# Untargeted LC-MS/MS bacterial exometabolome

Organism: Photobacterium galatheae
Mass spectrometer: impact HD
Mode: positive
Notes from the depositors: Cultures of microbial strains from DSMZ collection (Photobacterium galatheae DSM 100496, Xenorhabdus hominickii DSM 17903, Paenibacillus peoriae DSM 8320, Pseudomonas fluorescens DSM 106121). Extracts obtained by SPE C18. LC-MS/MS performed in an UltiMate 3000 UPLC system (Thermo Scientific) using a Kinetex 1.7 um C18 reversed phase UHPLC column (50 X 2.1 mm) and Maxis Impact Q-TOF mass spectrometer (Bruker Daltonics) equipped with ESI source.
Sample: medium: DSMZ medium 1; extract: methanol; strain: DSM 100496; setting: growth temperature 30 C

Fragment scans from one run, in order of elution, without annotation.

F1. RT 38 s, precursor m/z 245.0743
m/z | 70.014 | 86.014 | 86.049 | 103.011 | 110.030 | 120.041 | 121.045 | 125.033 | 131.012 | 153.070 | 166.055 | 169.066 | 181.068 | 182.071
height | 5 | 3 | 4 | 14 | 3 | 100 | 10 | 23 | 4 | 6 | 12 | 14 | 77 | 7

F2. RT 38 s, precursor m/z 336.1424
m/z | 70.014 | 86.013 | 110.029 | 120.041 | 121.045 | 146.025 | 166.056 | 169.066 | 170.070 | 189.059 | 190.062
height | 5 | 18 | 3 | 42 | 3 | 4 | 8 | 100 | 11 | 52 | 5

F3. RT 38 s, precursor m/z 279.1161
m/z | 84.033 | 86.013 | 98.931 | 103.011 | 107.006 | 110.029 | 116.946 | 120.041 | 121.044 | 132.029 | 134.960 | 146.025 | 152.974 | 194.989
height | 4 | 8 | 13 | 10 | 4 | 5 | 10 | 100 | 9 | 38 | 9 | 6 | 3 | 4

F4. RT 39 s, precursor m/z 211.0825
m/z | 67.997 | 70.014 | 83.997 | 84.035 | 86.013 | 86.048 | 95.999 | 98.016 | 104.990 | 110.030 | 114.014 | 118.028 | 120.005 | 120.040 | 125.033 | 136.038 | 141.028 | 146.026 | 168.025 | 170.040 | 174.024 | 211.083
height | 8 | 30 | 12 | 9 | 31 | 6 | 7 | 76 | 6 | 14 | 59 | 5 | 10 | 8 | 7 | 5 | 5 | 19 | 5 | 8 | 10 | 100

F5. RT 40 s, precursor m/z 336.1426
m/z | 70.014 | 84.034 | 86.013 | 110.030 | 120.041 | 121.045 | 129.065 | 141.067 | 146.027 | 169.066 | 170.070 | 175.088 | 189.059 | 190.063
height | 7 | 4 | 35 | 4 | 58 | 6 | 4 | 3 | 5 | 93 | 7 | 3 | 100 | 7

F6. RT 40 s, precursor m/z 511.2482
m/z | 70.014 | 86.013 | 127.049 | 129.065 | 132.029 | 155.049 | 156.049 | 171.046 | 187.079 | 226.095 | 229.095 | 244.108 | 250.096 | 255.125 | 267.058 | 268.112 | 283.123 | 286.122 | 325.136 | 357.167 | 454.224 | 511.251
height | 21 | 12 | 95 | 8 | 11 | 100 | 12 | 8 | 31 | 10 | 71 | 14 | 9 | 9 | 13 | 12 | 12 | 16 | 12 | 25 | 30 | 40

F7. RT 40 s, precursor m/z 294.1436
m/z | 70.013 | 83.997 | 84.034 | 86.013 | 86.049 | 102.010 | 110.030 | 116.031 | 120.041 | 129.065 | 130.012 | 136.041 | 143.046 | 147.042 | 150.935 | 152.023 | 158.060 | 159.044 | 171.047 | 175.089 | 251.059 | 269.105
height | 15 | 17 | 19 | 30 | 36 | 15 | 28 | 18 | 100 | 17 | 46 | 37 | 28 | 32 | 13 | 23 | 22 | 29 | 25 | 58 | 24 | 14

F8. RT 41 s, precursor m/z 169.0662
m/z | 70.014 | 71.018 | 71.993 | 96.036 | 98.015 | 99.020 | 103.012 | 104.015 | 106.022 | 121.043 | 122.019 | 124.037 | 133.040 | 134.023 | 135.026 | 141.067 | 142.071 | 151.052 | 152.038 | 154.041 | 167.051 | 169.066
height | 100 | 7 | 19 | 28 | 28 | 3 | 4 | 12 | 3 | 16 | 3 | 12 | 3 | 50 | 4 | 18 | 3 | 4 | 18 | 7 | 6 | 94

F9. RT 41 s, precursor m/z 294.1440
m/z | 70.014 | 86.014 | 86.050 | 110.029 | 112.046 | 116.030 | 120.041 | 129.065 | 130.012 | 136.043 | 141.029 | 143.046 | 147.042 | 152.022 | 156.045 | 158.060 | 159.044 | 171.047 | 175.088 | 187.043 | 251.060 | 269.105
height | 16 | 61 | 39 | 31 | 18 | 29 | 100 | 29 | 45 | 21 | 18 | 39 | 22 | 18 | 20 | 34 | 23 | 34 | 62 | 19 | 18 | 19

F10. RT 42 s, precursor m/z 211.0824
m/z | 67.997 | 70.014 | 83.996 | 84.033 | 86.013 | 86.050 | 93.000 | 98.015 | 110.030 | 111.031 | 114.014 | 115.018 | 118.025 | 120.041 | 139.052 | 146.028 | 165.067 | 168.026 | 181.069 | 186.038 | 209.101 | 211.083
height | 19 | 42 | 14 | 9 | 46 | 17 | 10 | 83 | 30 | 10 | 100 | 9 | 15 | 10 | 10 | 14 | 7 | 14 | 15 | 9 | 7 | 95

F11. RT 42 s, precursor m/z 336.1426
m/z | 70.015 | 86.013 | 110.030 | 120.041 | 121.044 | 129.066 | 146.026 | 169.066 | 170.069 | 171.046 | 175.089 | 189.059 | 190.062
height | 4 | 36 | 6 | 66 | 9 | 3 | 3 | 43 | 4 | 4 | 3 | 100 | 8

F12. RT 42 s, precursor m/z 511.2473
m/z | 70.014 | 127.048 | 129.066 | 132.029 | 155.048 | 156.047 | 187.079 | 189.060 | 225.064 | 226.096 | 229.095 | 230.097 | 244.107 | 255.127 | 268.110 | 283.122 | 286.123 | 325.136 | 357.164 | 380.181 | 454.225 | 511.251
height | 20 | 99 | 9 | 14 | 100 | 10 | 22 | 9 | 13 | 15 | 89 | 14 | 14 | 10 | 11 | 10 | 32 | 12 | 19 | 10 | 13 | 40

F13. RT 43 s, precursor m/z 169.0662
m/z | 70.014 | 71.017 | 71.993 | 79.999 | 96.004 | 96.036 | 98.016 | 103.012 | 104.015 | 106.021 | 109.034 | 120.042 | 121.044 | 124.036 | 134.023 | 141.067 | 151.053 | 152.036 | 153.032 | 154.041 | 167.049 | 169.067
height | 100 | 4 | 20 | 4 | 5 | 18 | 37 | 6 | 8 | 5 | 4 | 4 | 6 | 16 | 51 | 16 | 6 | 18 | 5 | 7 | 8 | 61

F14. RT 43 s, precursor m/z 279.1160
m/z | 70.014 | 84.033 | 86.013 | 98.931 | 103.012 | 110.029 | 116.946 | 120.041 | 121.045 | 129.065 | 132.028 | 134.960 | 136.040 | 152.974
height | 4 | 3 | 12 | 16 | 9 | 6 | 10 | 100 | 11 | 3 | 45 | 9 | 5 | 6

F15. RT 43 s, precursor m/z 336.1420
m/z | 70.014 | 86.013 | 103.012 | 110.030 | 120.041 | 121.045 | 129.063 | 169.066 | 189.059 | 190.062
height | 4 | 34 | 3 | 5 | 53 | 6 | 4 | 14 | 100 | 8

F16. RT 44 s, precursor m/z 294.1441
m/z | 70.014 | 84.032 | 86.013 | 86.049 | 102.012 | 110.030 | 112.045 | 116.030 | 120.041 | 129.064 | 130.012 | 136.040 | 143.046 | 147.043 | 150.935 | 156.044 | 158.060 | 159.044 | 171.045 | 175.089 | 191.946 | 194.972
height | 16 | 17 | 61 | 56 | 18 | 37 | 17 | 28 | 68 | 28 | 27 | 32 | 56 | 17 | 22 | 18 | 43 | 23 | 30 | 100 | 17 | 33

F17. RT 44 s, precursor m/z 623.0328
m/z | 127.049 | 289.926 | 291.921 | 331.940 | 351.947 | 393.960 | 395.958 | 413.967 | 415.964 | 455.982 | 457.977 | 475.988 | 477.983 | 540.004 | 541.007 | 558.015 | 623.032
height | 3 | 4 | 4 | 8 | 6 | 14 | 3 | 10 | 10 | 11 | 4 | 14 | 31 | 69 | 9 | 26 | 100

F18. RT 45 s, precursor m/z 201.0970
m/z | 70.016 | 84.033 | 86.050 | 98.931 | 99.934 | 110.029 | 114.053 | 116.946 | 117.950 | 125.031 | 126.054 | 128.068 | 134.960 | 145.943 | 152.973 | 153.068 | 160.969 | 173.098 | 185.966
height | 3 | 9 | 29 | 100 | 5 | 4 | 4 | 72 | 3 | 3 | 8 | 5 | 50 | 3 | 29 | 4 | 4 | 7 | 4

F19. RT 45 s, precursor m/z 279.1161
m/z | 70.014 | 84.033 | 86.012 | 86.049 | 91.008 | 98.931 | 103.011 | 110.029 | 112.046 | 116.030 | 116.946 | 119.010 | 120.041 | 121.045 | 132.029 | 134.960 | 136.040 | 152.973 | 201.097
height | 4 | 4 | 15 | 3 | 3 | 15 | 13 | 5 | 4 | 3 | 12 | 3 | 100 | 10 | 38 | 9 | 10 | 5 | 5

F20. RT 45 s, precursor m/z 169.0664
m/z | 70.013 | 79.999 | 81.009 | 84.031 | 98.015 | 99.024 | 104.011 | 105.004 | 106.021 | 108.027 | 109.034 | 118.010 | 120.039 | 121.043 | 124.037 | 125.033 | 132.919 | 134.023 | 150.014 | 151.055 | 152.037 | 169.066
height | 31 | 5 | 6 | 4 | 21 | 5 | 9 | 9 | 6 | 11 | 22 | 6 | 8 | 18 | 10 | 10 | 4 | 100 | 4 | 6 | 14 | 11

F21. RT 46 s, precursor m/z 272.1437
m/z | 70.014 | 84.033 | 86.051 | 110.030 | 120.042 | 127.049 | 129.064 | 136.040 | 141.067 | 148.937 | 150.936 | 153.069 | 155.049 | 156.045 | 166.950 | 169.103 | 171.045 | 175.087 | 197.100 | 209.957 | 210.947 | 211.084
height | 82 | 39 | 22 | 65 | 24 | 22 | 25 | 23 | 23 | 20 | 19 | 18 | 18 | 31 | 17 | 100 | 17 | 34 | 20 | 18 | 46 | 45

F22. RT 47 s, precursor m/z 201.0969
m/z | 70.014 | 71.902 | 84.033 | 84.992 | 86.049 | 98.931 | 110.029 | 112.022 | 114.001 | 114.049 | 116.946 | 126.054 | 127.012 | 134.960 | 145.945 | 148.929 | 152.973 | 153.069 | 157.041 | 158.038 | 160.971 | 173.100
height | 5 | 5 | 9 | 4 | 43 | 100 | 11 | 4 | 7 | 5 | 88 | 8 | 3 | 75 | 4 | 4 | 41 | 10 | 4 | 4 | 5 | 6

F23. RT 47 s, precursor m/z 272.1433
m/z | 70.014 | 84.033 | 86.013 | 86.049 | 96.036 | 110.029 | 110.055 | 116.030 | 120.041 | 127.048 | 128.033 | 129.064 | 130.048 | 141.066 | 143.046 | 156.044 | 169.103 | 175.087 | 191.942 | 197.102 | 210.947 | 211.082
height | 91 | 53 | 20 | 41 | 16 | 44 | 16 | 17 | 25 | 18 | 29 | 41 | 15 | 26 | 15 | 18 | 100 | 36 | 15 | 18 | 37 | 48

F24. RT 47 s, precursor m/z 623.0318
m/z | 289.926 | 331.940 | 351.947 | 393.961 | 413.968 | 415.963 | 455.981 | 457.974 | 475.986 | 477.984 | 478.988 | 540.003 | 541.006 | 558.014 | 623.032
height | 4 | 8 | 6 | 15 | 9 | 9 | 14 | 4 | 15 | 29 | 4 | 73 | 9 | 28 | 100

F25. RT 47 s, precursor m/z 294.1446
m/z | 70.014 | 84.033 | 86.013 | 86.049 | 110.030 | 115.047 | 116.031 | 120.042 | 129.064 | 130.013 | 136.040 | 143.047 | 150.935 | 156.042 | 158.058 | 159.058 | 171.046 | 175.089 | 176.960 | 194.973 | 209.954 | 269.104
height | 34 | 57 | 33 | 55 | 85 | 27 | 33 | 65 | 84 | 29 | 72 | 36 | 36 | 27 | 27 | 33 | 24 | 100 | 24 | 48 | 22 | 24

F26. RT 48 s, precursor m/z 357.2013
m/z | 70.015 | 84.033 | 86.013 | 110.030 | 113.067 | 127.049 | 129.065 | 130.049 | 132.028 | 141.067 | 147.078 | 169.068 | 171.045 | 189.058 | 211.082 | 263.073 | 275.074 | 293.084 | 303.050 | 317.085 | 335.100 | 357.203
height | 18 | 56 | 16 | 24 | 18 | 14 | 90 | 32 | 16 | 100 | 20 | 35 | 13 | 32 | 70 | 15 | 32 | 40 | 21 | 27 | 13 | 36

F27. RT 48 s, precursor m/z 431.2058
m/z | 70.014 | 84.032 | 86.013 | 86.049 | 110.030 | 127.047 | 129.063 | 130.014 | 143.047 | 155.050 | 156.045 | 171.047 | 175.089 | 187.043 | 189.059 | 199.115 | 201.096 | 205.057 | 317.129 | 318.115 | 319.117 | 431.210
height | 9 | 9 | 41 | 12 | 18 | 9 | 20 | 9 | 29 | 10 | 7 | 34 | 9 | 8 | 17 | 7 | 18 | 29 | 8 | 100 | 9 | 12

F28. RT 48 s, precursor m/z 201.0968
m/z | 71.899 | 79.005 | 86.050 | 98.931 | 103.012 | 105.027 | 106.031 | 110.030 | 116.946 | 117.950 | 122.057 | 128.071 | 134.960 | 152.973 | 153.067 | 155.085 | 173.097 | 185.968
height | 6 | 4 | 26 | 100 | 4 | 86 | 9 | 4 | 65 | 3 | 7 | 7 | 53 | 32 | 4 | 3 | 3 | 3

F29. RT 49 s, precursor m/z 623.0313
m/z | 289.926 | 331.940 | 333.936 | 351.949 | 353.944 | 393.961 | 413.968 | 415.965 | 455.981 | 475.988 | 477.984 | 478.982 | 540.002 | 541.005 | 558.015 | 623.032
height | 4 | 7 | 4 | 5 | 4 | 13 | 8 | 9 | 14 | 13 | 23 | 4 | 71 | 9 | 27 | 100

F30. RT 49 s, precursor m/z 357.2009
m/z | 70.014 | 84.033 | 86.013 | 86.048 | 110.030 | 113.066 | 120.041 | 129.065 | 130.049 | 141.066 | 143.048 | 147.078 | 169.067 | 171.047 | 175.088 | 189.061 | 211.082 | 263.071 | 275.073 | 293.087 | 317.086 | 357.204
height | 24 | 45 | 17 | 18 | 18 | 21 | 14 | 70 | 30 | 100 | 11 | 24 | 21 | 10 | 10 | 13 | 74 | 9 | 10 | 16 | 14 | 26

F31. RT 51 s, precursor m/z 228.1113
m/z | 70.014 | 84.032 | 84.992 | 86.050 | 96.035 | 110.029 | 112.994 | 113.066 | 116.030 | 141.067 | 142.069 | 169.065 | 211.083
height | 5 | 4 | 18 | 10 | 7 | 4 | 10 | 60 | 4 | 100 | 8 | 15 | 13

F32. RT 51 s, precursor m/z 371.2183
m/z | 70.013 | 83.997 | 84.033 | 86.049 | 110.029 | 129.029 | 129.064 | 130.049 | 131.052 | 141.031 | 141.067 | 147.078 | 148.082 | 169.102 | 197.102 | 198.104 | 260.178 | 270.164 | 371.219
height | 4 | 12 | 31 | 31 | 5 | 30 | 33 | 61 | 4 | 4 | 3 | 57 | 3 | 6 | 100 | 13 | 7 | 7 | 67

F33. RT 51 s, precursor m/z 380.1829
m/z | 83.997 | 84.033 | 86.049 | 95.016 | 110.029 | 111.031 | 129.027 | 136.042 | 141.066 | 156.044 | 157.047 | 188.044 | 197.102 | 380.184
height | 6 | 6 | 9 | 4 | 78 | 5 | 7 | 3 | 4 | 100 | 8 | 3 | 22 | 16

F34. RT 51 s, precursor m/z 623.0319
m/z | 291.921 | 331.940 | 351.947 | 393.960 | 395.959 | 413.968 | 415.963 | 455.981 | 457.977 | 475.988 | 477.984 | 540.003 | 541.005 | 558.014 | 623.032
height | 4 | 5 | 7 | 12 | 4 | 8 | 9 | 11 | 4 | 15 | 23 | 68 | 11 | 28 | 100

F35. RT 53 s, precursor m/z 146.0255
m/z | 88.993 | 90.000 | 91.008 | 92.011 | 103.010 | 112.987 | 115.013 | 116.018 | 117.017 | 118.025 | 119.030 | 128.014 | 129.019 | 142.030 | 143.037 | 144.046 | 146.028
height | 5 | 4 | 100 | 8 | 6 | 7 | 18 | 10 | 81 | 64 | 5 | 6 | 4 | 4 | 30 | 33 | 4

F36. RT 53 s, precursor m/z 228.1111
m/z | 70.013 | 84.034 | 84.993 | 86.049 | 96.036 | 112.994 | 113.066 | 114.070 | 116.030 | 124.037 | 130.050 | 141.067 | 142.069 | 159.058 | 169.068 | 211.083
height | 10 | 10 | 14 | 19 | 4 | 11 | 62 | 5 | 12 | 4 | 5 | 100 | 6 | 4 | 15 | 13

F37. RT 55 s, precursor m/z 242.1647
m/z | 84.033 | 84.992 | 86.050 | 98.931 | 110.029 | 112.034 | 112.994 | 113.066 | 114.000 | 129.064 | 141.067 | 142.070 | 152.110 | 153.113 | 169.066 | 170.074 | 180.108 | 197.138 | 198.143 | 225.136 | 226.139 | 242.167
height | 36 | 11 | 21 | 12 | 5 | 20 | 17 | 49 | 10 | 6 | 100 | 8 | 42 | 8 | 12 | 21 | 8 | 46 | 7 | 89 | 9 | 7

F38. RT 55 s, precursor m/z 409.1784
m/z | 144.046 | 146.025 | 159.059 | 188.043 | 189.046 | 205.071
height | 5 | 22 | 5 | 100 | 12 | 21

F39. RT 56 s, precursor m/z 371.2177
m/z | 83.997 | 84.033 | 86.049 | 98.933 | 110.029 | 116.945 | 129.028 | 129.065 | 130.049 | 131.052 | 134.960 | 147.078 | 148.081 | 169.103 | 188.041 | 197.101 | 198.106 | 260.177 | 270.163 | 305.087 | 347.101 | 371.218
height | 17 | 35 | 31 | 5 | 4 | 4 | 38 | 29 | 70 | 5 | 6 | 55 | 4 | 6 | 4 | 100 | 10 | 7 | 4 | 7 | 6 | 57

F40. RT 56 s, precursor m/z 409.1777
m/z | 144.045 | 146.025 | 159.059 | 188.042 | 189.046 | 205.071
height | 5 | 24 | 6 | 100 | 12 | 20

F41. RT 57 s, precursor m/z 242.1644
m/z | 84.033 | 84.992 | 86.049 | 98.931 | 110.029 | 112.035 | 112.993 | 113.066 | 114.002 | 116.945 | 134.958 | 141.067 | 152.110 | 152.974 | 169.066 | 170.074 | 180.110 | 197.138 | 200.993 | 225.136 | 226.139 | 242.165
height | 43 | 17 | 28 | 20 | 8 | 29 | 23 | 64 | 13 | 16 | 14 | 97 | 54 | 10 | 11 | 18 | 13 | 44 | 9 | 100 | 13 | 7

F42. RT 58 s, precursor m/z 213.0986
m/z | 67.998 | 72.030 | 86.013 | 90.902 | 100.032 | 110.055 | 114.014 | 122.057 | 126.005 | 132.921 | 139.087 | 140.070 | 149.073 | 150.934 | 157.999 | 167.087 | 168.949 | 169.029 | 170.038 | 171.042 | 185.100 | 213.098
height | 23 | 24 | 62 | 10 | 10 | 10 | 44 | 59 | 7 | 28 | 50 | 7 | 9 | 44 | 7 | 18 | 9 | 13 | 100 | 9 | 47 | 62

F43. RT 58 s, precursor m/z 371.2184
m/z | 83.996 | 84.033 | 86.049 | 98.931 | 116.945 | 129.028 | 129.064 | 130.049 | 134.960 | 147.078 | 152.974 | 169.105 | 197.101 | 198.103 | 260.178 | 269.064 | 270.163 | 287.075 | 305.087 | 329.088 | 347.100 | 371.218
height | 16 | 44 | 36 | 26 | 19 | 32 | 30 | 65 | 20 | 58 | 11 | 6 | 100 | 11 | 9 | 7 | 6 | 34 | 27 | 32 | 32 | 60

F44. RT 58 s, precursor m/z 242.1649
m/z | 84.033 | 84.992 | 86.051 | 98.931 | 112.034 | 112.993 | 113.066 | 116.947 | 129.064 | 134.961 | 141.066 | 142.070 | 152.110 | 152.973 | 156.995 | 169.066 | 170.073 | 180.108 | 197.138 | 200.992 | 225.136 | 226.137
height | 40 | 19 | 26 | 18 | 31 | 20 | 65 | 14 | 11 | 8 | 94 | 7 | 54 | 10 | 7 | 9 | 16 | 9 | 51 | 16 | 100 | 12

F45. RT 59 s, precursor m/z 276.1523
m/z | 70.013 | 84.033 | 86.012 | 91.009 | 98.931 | 103.010 | 107.007 | 112.035 | 112.993 | 116.946 | 120.041 | 129.064 | 130.027 | 134.959 | 136.039 | 147.056 | 150.935 | 175.056 | 186.100 | 214.099 | 231.127 | 259.124
height | 9 | 19 | 12 | 53 | 18 | 11 | 20 | 15 | 16 | 17 | 100 | 10 | 15 | 12 | 29 | 14 | 12 | 65 | 30 | 9 | 25 | 67

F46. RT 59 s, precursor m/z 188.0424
m/z | 91.009 | 115.014 | 116.018 | 117.018 | 118.025 | 119.029 | 142.030 | 143.037 | 144.044 | 146.025 | 155.026 | 170.029
height | 23 | 40 | 9 | 20 | 100 | 7 | 27 | 82 | 31 | 30 | 6 | 10

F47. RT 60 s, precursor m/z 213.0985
m/z | 67.998 | 72.030 | 86.013 | 86.049 | 100.032 | 110.054 | 114.014 | 122.057 | 132.922 | 139.087 | 140.072 | 148.939 | 149.073 | 150.935 | 158.000 | 167.087 | 168.072 | 169.030 | 170.038 | 171.044 | 185.100 | 213.099
height | 19 | 27 | 73 | 7 | 8 | 8 | 56 | 40 | 20 | 52 | 6 | 6 | 9 | 32 | 7 | 18 | 7 | 13 | 100 | 7 | 47 | 76

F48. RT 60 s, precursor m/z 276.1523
m/z | 84.033 | 86.012 | 91.008 | 98.932 | 107.007 | 112.034 | 112.993 | 116.946 | 120.041 | 130.028 | 132.921 | 134.960 | 136.039 | 147.058 | 150.935 | 171.044 | 175.056 | 186.099 | 214.097 | 231.126 | 259.124 | 276.155
height | 26 | 10 | 53 | 27 | 24 | 10 | 13 | 15 | 100 | 10 | 11 | 11 | 61 | 13 | 12 | 11 | 69 | 31 | 11 | 28 | 69 | 13

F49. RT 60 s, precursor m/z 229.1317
m/z | 69.018 | 70.014 | 83.996 | 84.033 | 84.992 | 86.049 | 110.030 | 110.054 | 112.993 | 113.066 | 116.031 | 117.038 | 129.065 | 130.029 | 130.048 | 141.067 | 147.078 | 156.045 | 159.058 | 169.068 | 169.101 | 211.081
height | 4 | 34 | 20 | 14 | 12 | 71 | 16 | 6 | 8 | 26 | 100 | 5 | 5 | 5 | 16 | 45 | 10 | 4 | 12 | 6 | 6 | 9

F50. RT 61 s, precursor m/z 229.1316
m/z | 70.014 | 72.030 | 83.997 | 84.032 | 84.993 | 86.050 | 87.053 | 96.036 | 98.931 | 110.029 | 112.994 | 113.066 | 114.065 | 116.030 | 117.031 | 120.040 | 130.026 | 130.047 | 141.066 | 147.080 | 169.067 | 211.080
height | 40 | 12 | 14 | 17 | 8 | 67 | 5 | 5 | 5 | 12 | 11 | 31 | 5 | 100 | 11 | 6 | 5 | 5 | 50 | 5 | 11 | 12

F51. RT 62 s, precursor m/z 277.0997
m/z | 84.033 | 86.012 | 91.009 | 98.931 | 107.007 | 110.029 | 112.035 | 114.015 | 116.945 | 119.009 | 120.041 | 130.027 | 134.959 | 136.039 | 152.973 | 170.038 | 171.045 | 175.056 | 175.089 | 186.098 | 231.127 | 259.125
height | 18 | 14 | 39 | 43 | 60 | 14 | 11 | 14 | 25 | 10 | 78 | 10 | 17 | 100 | 16 | 14 | 16 | 49 | 12 | 16 | 13 | 46

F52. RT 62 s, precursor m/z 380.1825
m/z | 83.998 | 86.049 | 93.000 | 110.030 | 111.032 | 120.043 | 129.064 | 136.039 | 156.043 | 157.047 | 197.102 | 261.035 | 269.142 | 279.044 | 380.181
height | 4 | 10 | 3 | 96 | 8 | 4 | 4 | 4 | 100 | 9 | 20 | 3 | 3 | 4 | 18

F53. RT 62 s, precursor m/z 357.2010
m/z | 70.014 | 84.033 | 86.014 | 110.030 | 129.064 | 130.048 | 139.050 | 140.053 | 141.066 | 167.050 | 169.067 | 178.041 | 188.042 | 209.067 | 210.071 | 211.081 | 213.100 | 226.095 | 244.109 | 245.095 | 311.194 | 357.202
height | 22 | 39 | 21 | 31 | 26 | 23 | 100 | 18 | 52 | 88 | 34 | 20 | 17 | 87 | 18 | 55 | 15 | 58 | 20 | 28 | 24 | 41

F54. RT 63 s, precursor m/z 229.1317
m/z | 69.019 | 70.014 | 83.997 | 84.033 | 84.993 | 85.037 | 86.050 | 96.036 | 110.030 | 112.994 | 113.067 | 116.030 | 116.947 | 117.035 | 130.029 | 130.049 | 132.041 | 141.067 | 142.071 | 159.060 | 169.103 | 211.084
height | 8 | 38 | 10 | 12 | 18 | 5 | 87 | 11 | 20 | 11 | 14 | 100 | 5 | 6 | 8 | 11 | 5 | 40 | 8 | 7 | 5 | 8

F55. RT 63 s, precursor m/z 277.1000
m/z | 86.013 | 91.008 | 98.931 | 107.007 | 112.994 | 114.014 | 116.946 | 119.010 | 120.041 | 132.922 | 134.960 | 136.039 | 137.043 | 150.935 | 152.974 | 170.039 | 171.047 | 175.057 | 186.101 | 231.126 | 259.124 | 277.100
height | 25 | 21 | 34 | 62 | 8 | 13 | 29 | 15 | 57 | 9 | 25 | 100 | 9 | 14 | 18 | 19 | 14 | 26 | 12 | 13 | 20 | 14

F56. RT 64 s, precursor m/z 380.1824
m/z | 70.013 | 83.997 | 86.012 | 86.050 | 110.029 | 111.031 | 129.064 | 156.043 | 157.045 | 188.043 | 197.101 | 213.099 | 269.144 | 380.183
height | 3 | 3 | 3 | 10 | 72 | 3 | 3 | 100 | 9 | 7 | 18 | 7 | 4 | 18

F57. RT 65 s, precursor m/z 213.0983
m/z | 67.998 | 70.014 | 72.030 | 72.886 | 86.013 | 90.902 | 112.071 | 114.015 | 122.057 | 125.033 | 132.921 | 139.087 | 148.939 | 149.073 | 150.934 | 153.030 | 167.087 | 168.949 | 169.029 | 170.038 | 185.100 | 213.098
height | 30 | 10 | 26 | 12 | 48 | 26 | 10 | 50 | 56 | 15 | 65 | 56 | 19 | 13 | 100 | 10 | 25 | 23 | 10 | 95 | 43 | 56

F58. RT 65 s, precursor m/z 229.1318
m/z | 69.018 | 70.014 | 72.030 | 83.996 | 84.033 | 84.992 | 86.050 | 87.052 | 96.035 | 110.028 | 112.994 | 113.065 | 114.072 | 116.031 | 130.049 | 141.066 | 142.070 | 147.077 | 159.060 | 169.068 | 183.082 | 211.081
height | 5 | 32 | 4 | 6 | 12 | 11 | 72 | 4 | 13 | 10 | 9 | 12 | 4 | 100 | 6 | 45 | 5 | 5 | 7 | 4 | 4 | 6

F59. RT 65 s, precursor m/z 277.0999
m/z | 84.034 | 86.012 | 91.008 | 98.931 | 107.007 | 110.029 | 114.015 | 116.029 | 116.945 | 119.009 | 120.041 | 134.959 | 136.039 | 150.935 | 152.972 | 170.037 | 171.045 | 175.056 | 194.989 | 231.125 | 259.124 | 277.101
height | 8 | 15 | 23 | 31 | 59 | 9 | 13 | 7 | 26 | 12 | 32 | 19 | 100 | 9 | 9 | 22 | 17 | 18 | 9 | 8 | 13 | 10

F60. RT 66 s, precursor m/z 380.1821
m/z | 83.996 | 86.050 | 95.016 | 110.030 | 111.032 | 129.027 | 129.064 | 156.044 | 157.047 | 188.042 | 197.101 | 213.098 | 269.140 | 380.182
height | 4 | 13 | 4 | 72 | 5 | 4 | 3 | 100 | 10 | 4 | 15 | 10 | 4 | 18

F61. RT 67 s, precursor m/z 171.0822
m/z | 70.015 | 71.993 | 72.030 | 79.009 | 81.022 | 83.996 | 84.992 | 98.052 | 99.057 | 100.032 | 106.023 | 108.037 | 112.993 | 115.014 | 124.037 | 126.053 | 128.020 | 134.022 | 142.028 | 150.937 | 152.041 | 171.083
height | 8 | 16 | 100 | 9 | 8 | 6 | 14 | 69 | 8 | 23 | 6 | 6 | 55 | 37 | 9 | 8 | 27 | 36 | 15 | 7 | 9 | 8

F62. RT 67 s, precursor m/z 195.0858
m/z | 70.014 | 70.907 | 72.886 | 90.902 | 98.016 | 99.017 | 108.913 | 130.926 | 132.921 | 134.959 | 138.029 | 141.030 | 142.917 | 148.939 | 150.935 | 154.041 | 155.942 | 166.953 | 168.947 | 173.954 | 195.086
height | 36 | 9 | 9 | 8 | 100 | 4 | 3 | 3 | 26 | 6 | 4 | 3 | 5 | 7 | 70 | 3 | 5 | 5 | 15 | 6 | 44

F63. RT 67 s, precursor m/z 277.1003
m/z | 84.033 | 86.013 | 86.050 | 91.008 | 98.932 | 107.007 | 114.014 | 116.946 | 119.010 | 120.042 | 134.959 | 136.039 | 137.042 | 147.010 | 150.936 | 152.975 | 170.038 | 171.046 | 175.056 | 186.100 | 259.123 | 277.100
height | 13 | 20 | 14 | 28 | 47 | 62 | 10 | 37 | 15 | 46 | 32 | 100 | 10 | 10 | 11 | 16 | 18 | 16 | 29 | 10 | 28 | 18
